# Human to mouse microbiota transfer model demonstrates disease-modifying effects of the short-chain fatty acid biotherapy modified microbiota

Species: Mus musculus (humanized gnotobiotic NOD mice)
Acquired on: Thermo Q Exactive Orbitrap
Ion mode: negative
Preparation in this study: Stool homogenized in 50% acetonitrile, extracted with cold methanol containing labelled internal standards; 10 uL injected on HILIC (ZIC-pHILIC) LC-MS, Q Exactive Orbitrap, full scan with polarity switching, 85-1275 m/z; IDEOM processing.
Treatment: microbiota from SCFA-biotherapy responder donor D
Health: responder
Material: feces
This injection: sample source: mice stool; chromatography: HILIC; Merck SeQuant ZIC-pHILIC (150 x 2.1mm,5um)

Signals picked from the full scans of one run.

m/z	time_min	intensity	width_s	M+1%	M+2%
322.6181	4.10	3.3e6	40	-	-
582.3401	4.10	2.9e6	18	-	-
155.6092	4.11	3.2e6	7	-	-
565.2828	4.13	1.1e7	50	-	-
581.2775	4.13	3.9e6	56	57	-
580.3246	4.13	3.6e6	42	-	-
282.6396	4.14	1.9e7	52	29	-
279.1814	4.16	5.4e6	22	-	-
433.3312	4.16	4.7e6	51	-	-
478.2937	4.16	3.2e6	42	-	-
289.1279	4.17	2.3e7	46	-	-
339.1556	4.19	1.9e7	36	25	-
485.3265	4.19	8.6e6	56	-	-
323.6260	4.19	3.3e6	34	-	-
556.3270	4.20	8.6e6	44	-	-
403.2694	4.22	6.8e6	34	-	-
279.2909	4.22	4.0e6	12	-	-
457.3679	4.23	3.2e7	56	-	-
439.2652	4.25	1.2e7	41	-	-
452.2776	4.31	3.3e7	45	-	-
512.2680	4.31	1.3e7	41	-	-
424.2465	4.31	1.1e7	31	-	-
279.1909	4.31	4.2e6	12	-	-
394.2271	4.31	3.1e6	20	-	-
393.2911	4.32	7.6e6	31	-	-
143.1075	4.32	3.7e6	44	-	-
281.6320	4.32	3.4e6	24	-	-
355.2853	4.32	3.3e6	13	-	-
471.3469	4.35	4.4e6	38	-	-
290.1357	4.37	2.8e7	52	-	-
593.3326	4.37	3.3e6	30	-	-
474.3663	4.38	8.6e6	33	-	-
279.2585	4.38	3.1e6	6	-	-
501.3566	4.38	3.0e6	39	-	-
410.2269	4.40	3.5e6	4	-	-
295.1554	4.41	1.2e7	29	37	-
279.2073	4.41	6.2e6	12	-	-
294.1477	4.41	4.7e6	25	-	-
393.2274	4.43	4.7e6	29	-	-
313.1080	4.43	4.6e6	18	-	-
488.3455	4.44	1.0e7	37	-	-
438.2619	4.46	4.9e7	41	-	-
473.3627	4.46	2.2e7	43	-	-
458.3715	4.46	1.3e7	52	21	-
289.6298	4.46	8.9e6	43	-	-
591.3177	4.46	5.8e6	31	35	-
449.3263	4.46	4.6e6	31	39	-
425.2505	4.46	3.0e6	33	-	-
296.1634	4.47	1.0e7	27	-	-
391.2849	4.53	1.2e8	33	-	-
499.3039	4.53	5.9e6	34	-	-
279.2824	4.53	3.6e6	20	-	-
489.3570	4.55	8.6e6	28	-	-
503.3361	4.55	5.2e6	49	40	-
513.2720	4.55	4.6e6	36	-	-
487.3420	4.56	2.9e7	37	-	-
516.2853	4.56	1.9e7	30	-	-
649.3440	4.56	4.0e6	39	-	-
911.4959	4.56	3.8e6	21	-	-
440.2676	4.56	3.3e6	30	-	-
279.2585	4.56	3.0e6	7	-	-
255.1330	4.58	3.0e6	7	-	-
392.2883	4.59	3.6e7	33	-	-
277.1562	4.59	3.2e6	18	-	-
442.2803	4.59	3.1e6	12	-	-
407.1755	4.59	3.1e6	13	-	-
514.2835	4.61	2.2e8	30	31	-
501.3217	4.61	1.6e7	47	43	-
941.5078	4.61	6.4e6	16	50	-
490.3612	4.61	3.5e6	26	-	-
406.2673	4.62	6.1e6	20	-	-
229.1555	4.62	5.1e6	7	-	-
296.6646	4.62	4.4e6	8	-	-
410.2888	4.62	3.2e6	11	-	-
227.1287	4.64	5.7e6	7	-	-
517.2845	4.64	4.5e6	26	-	-
373.2588	4.64	3.9e6	54	-	-
425.2190	4.64	3.3e6	6	-	-
405.2641	4.67	2.0e7	27	-	-
409.2223	4.67	8.3e6	12	-	-
327.2167	4.67	7.1e6	17	33	-
267.1333	4.67	5.8e6	38	33	-
187.0884	4.67	4.8e6	43	-	-
411.2380	4.67	4.2e6	13	-	-
347.2441	4.67	4.2e6	5	-	-
583.2895	4.67	4.1e6	7	-	-
528.2640	4.67	3.6e6	13	-	-
341.1965	4.67	3.4e6	12	-	-
407.2796	4.68	5.6e8	12	-	-
283.1460	4.68	3.2e8	11	35	-
567.2991	4.68	5.4e7	8	35	-
343.2122	4.68	4.8e7	7	24	-
196.0937	4.68	2.6e7	5	20	-
409.2858	4.68	2.3e7	12	-	-
530.2792	4.68	1.9e7	9	-	-
345.2282	4.68	1.8e7	7	24	-
329.2315	4.68	1.7e7	13	15	-
393.1948	4.68	1.6e7	6	22	-
291.1441	4.68	1.3e7	10	36	-
164.1129	4.68	1.2e7	5	34	-
249.1496	4.68	1.0e7	12	27	-
264.1388	4.68	9.6e6	5	26	-
263.1300	4.68	8.9e6	18	51	-
242.1069	4.68	8.6e6	9	26	-
637.3091	4.68	7.4e6	6	-	-
423.2743	4.68	7.3e6	7	-	-
195.0856	4.68	7.1e6	5	-	-
273.1346	4.68	6.8e6	6	33	-
317.6403	4.68	6.4e6	9	-	-
427.2337	4.68	6.3e6	6	-	-
421.2589	4.68	6.2e6	5	-	-
186.0807	4.68	6.1e6	7	-	-
465.3247	4.68	5.8e6	5	-	-
359.2074	4.68	5.6e6	7	-	-
815.5658	4.68	5.2e6	5	26	-
300.1402	4.68	5.2e6	6	-	-
687.5187	4.68	4.0e6	9	-	-
389.1636	4.68	4.0e6	7	-	-
373.1682	4.68	3.9e6	19	-	-
163.1050	4.68	3.8e6	5	-	-
204.5927	4.68	3.8e6	4	-	-
330.2030	4.68	3.8e6	12	-	-
383.2066	4.68	3.7e6	8	-	-
385.2226	4.68	3.6e6	10	-	-
214.6096	4.68	3.5e6	5	-	-
271.1285	4.68	3.4e6	5	-	-
407.7819	4.68	3.4e6	4	-	-
306.1243	4.68	3.4e6	13	-	-
367.2117	4.68	3.2e6	16	-	-
402.1950	4.68	3.0e6	11	-	-
293.1328	4.68	3.0e6	5	-	-
458.2747	4.68	2.9e6	5	-	-
305.1244	4.70	2.6e7	6	31	-
295.6088	4.70	2.1e7	7	33	-
235.1173	4.70	1.5e7	7	22	-
250.1575	4.70	1.4e7	6	39	-
288.6194	4.70	1.4e7	5	-	-
243.1145	4.70	8.6e6	8	-	-
204.0913	4.70	8.3e6	5	-	-
210.1259	4.70	7.9e6	6	41	-
234.1093	4.70	7.7e6	9	-	-
409.1908	4.70	6.5e6	5	29	-
257.1481	4.70	5.0e6	5	45	-
304.1165	4.70	4.9e6	6	39	-
273.1708	4.70	4.1e6	7	-	-
391.1796	4.70	4.0e6	7	38	-
301.2015	4.70	3.7e6	5	-	-
225.1130	4.70	3.5e6	11	-	-
471.2419	4.70	3.4e6	5	-	-
150.0972	4.70	3.4e6	6	-	-
298.1170	4.70	3.3e6	6	-	-
172.1107	4.71	1.1e7	5	20	-
194.0780	4.71	7.0e6	6	-	-
654.8016	4.71	3.3e6	6	-	-
531.3026	4.80	3.8e6	6	-	-
408.2830	4.98	1.4e8	13	-	-
243.1711	4.98	6.9e6	8	-	-
815.5672	4.98	5.0e6	8	54	-
425.2902	4.98	4.4e6	14	34	-
407.3360	4.98	3.9e6	9	-	-
343.2123	5.00	4.5e7	6	21	-
295.6089	5.00	2.6e7	7	36	-
345.2283	5.00	2.2e7	5	20	-
171.1025	5.00	1.9e7	8	-	-
530.2790	5.00	1.6e7	12	28	12
172.1107	5.00	1.5e7	5	22	-
242.1070	5.00	7.4e6	10	33	-
637.3087	5.00	7.2e6	7	38	-
257.1483	5.00	6.6e6	6	41	-
258.1549	5.00	6.0e6	7	24	-
238.1080	5.00	5.7e6	16	-	-
389.1635	5.00	5.3e6	7	31	-
427.2334	5.00	5.2e6	6	28	-
349.1406	5.00	4.8e6	11	-	-
195.0860	5.00	4.8e6	7	-	-
273.1705	5.00	4.6e6	7	-	-
301.2016	5.00	4.6e6	5	-	-
465.3235	5.00	4.3e6	12	28	-
410.2888	5.00	3.7e6	10	-	-
407.2227	5.00	3.3e6	9	-	-
203.1287	5.00	3.2e6	10	-	-
341.1967	5.00	3.2e6	6	-	-
224.6086	5.00	3.1e6	8	-	-
359.2069	5.01	1.2e7	6	18	-
423.2747	5.01	9.9e6	13	28	-
194.0780	5.01	7.1e6	5	26	-
305.6262	5.01	6.5e6	12	26	-
330.2030	5.01	5.8e6	7	15	-
273.1347	5.01	4.4e6	6	-	-
450.2239	5.01	3.9e6	7	29	-
517.3169	5.01	3.6e6	19	34	-
225.1135	5.01	3.4e6	10	-	-
150.0972	5.01	3.0e6	5	-	-
239.1288	5.01	3.0e6	11	-	-
232.1136	5.01	3.0e6	5	-	-
271.1546	5.01	3.0e6	10	-	-
296.6168	5.03	1.3e8	14	31	-
243.1145	5.03	1.5e7	15	29	-
361.2229	5.03	9.9e6	11	21	-
229.1556	5.03	6.2e6	12	-	-
